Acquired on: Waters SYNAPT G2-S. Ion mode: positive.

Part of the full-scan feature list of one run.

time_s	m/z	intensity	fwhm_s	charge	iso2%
435	491.226	8.7e2	20	-	-
435	273.188	5.3e2	23	-	-
435	413.215	4.4e2	20	-	-
438	387.253	2.0e3	45	-	-
438	267.195	1.4e3	37	-	-
438	415.282	5.4e2	25	-	-
438	268.910	4.5e2	40	-	-
438	279.195	4.4e2	20	-	-
443	469.240	3.2e3	42	-	-
443	271.189	2.1e3	25	-	-
443	319.190	5.0e2	28	-	-
443	209.154	4.9e2	20	-	-
446	519.256	2.5e3	16	-	-
446	477.209	1.2e3	16	-	-
446	359.185	1.0e3	16	-	-
446	517.239	9.4e2	36	-	-
446	527.320	8.5e2	33	-	-
446	339.159	6.0e2	36	-	-
446	507.254	5.4e2	20	-	-
446	343.187	3.6e2	51	-	-
451	405.226	3.1e3	16	-	-
451	471.257	1.6e3	53	-	-
451	404.184	6.7e2	28	-	-
451	199.181	6.4e2	80	-	-
455	228.269	3.4e3	12	-	-
455	463.230	2.4e3	16	-	-
455	493.275	2.4e3	16	1	-
455	537.303	1.3e3	28	-	-
455	117.960	8.9e2	141	-	-
455	515.285	5.5e2	25	-	-
455	265.177	4.7e2	28	-	-
455	505.272	4.6e2	40	-	-
455	495.290	3.9e2	16	-	-
459	497.272	9.5e2	20	-	-
459	403.209	7.2e2	33	-	-
459	405.171	2.4e2	44	-	-
463	350.254	2.5e3	25	1	-
463	204.088	1.4e3	20	-	-
463	317.135	9.0e2	31	-	-
463	339.251	5.2e2	39	-	-
463	181.072	4.2e2	49	-	-
463	429.245	3.4e2	48	-	-
463	531.257	2.9e2	23	-	-
466	421.219	2.6e3	28	-	-
466	219.175	2.1e3	33	-	-
466	443.202	1.3e3	31	-	-
466	143.960	4.9e2	177	-	-
466	133.931	2.0e2	43	-	-
471	115.965	2.3e3	125	-	-
471	437.192	1.8e3	15	-	-
471	194.118	7.7e2	107	-	-
471	259.167	6.7e2	36	-	-
471	140.994	4.1e2	117	-	-
471	207.111	3.9e2	33	-	-
471	357.201	3.2e2	48	-	-
474	102.955	4.7e2	119	-	-
474	112.967	4.5e2	72	-	-
474	215.889	2.6e2	48	-	-
474	353.230	2.2e2	28	-	-
479	293.209	7.8e2	51	-	-
479	337.198	4.4e2	28	-	-
479	119.958	3.0e2	31	-	-
479	145.105	2.7e2	44	-	-
479	213.110	2.5e2	20	-	-
479	178.124	2.5e2	28	-	-
479	157.085	2.2e2	28	-	-
482	337.235	3.1e3	16	-	-
482	174.129	7.4e2	20	-	-
482	323.162	6.9e2	16	-	-
482	329.206	3.1e2	28	-	-
482	140.988	2.3e2	41	-	-
482	265.140	1.9e2	44	-	-
482	141.073	1.6e2	23	-	-
487	351.215	8.1e2	28	-	-
487	184.888	6.0e2	56	-	-
487	133.975	3.2e2	48	-	-
487	153.067	2.0e2	52	-	-
491	375.214	2.7e3	12	-	-
491	175.133	6.7e2	16	-	-
491	144.984	3.8e2	48	-	-
491	226.160	2.7e2	28	-	-
491	105.955	2.6e2	56	-	-
491	245.080	2.0e2	36	-	-
491	242.848	1.5e2	28	-	-
494	241.178	3.8e3	20	-	-
494	249.183	9.4e2	15	-	-
494	174.084	3.3e2	28	-	-
494	291.192	2.2e2	24	-	-
494	243.883	1.8e2	44	-	-
494	130.088	1.5e2	28	-	-
499	436.345	1.1e3	23	1	-
499	402.357	9.1e2	13	-	-
499	200.201	4.0e2	28	-	-
499	315.193	2.9e2	36	-	-
499	325.163	2.1e2	23	-	-
502	100.958	2.4e3	158	-	-
502	141.984	1.8e3	141	-	-
502	321.203	5.2e2	16	-	-
502	233.078	3.6e2	48	-	-
502	125.108	3.4e2	67	-	-
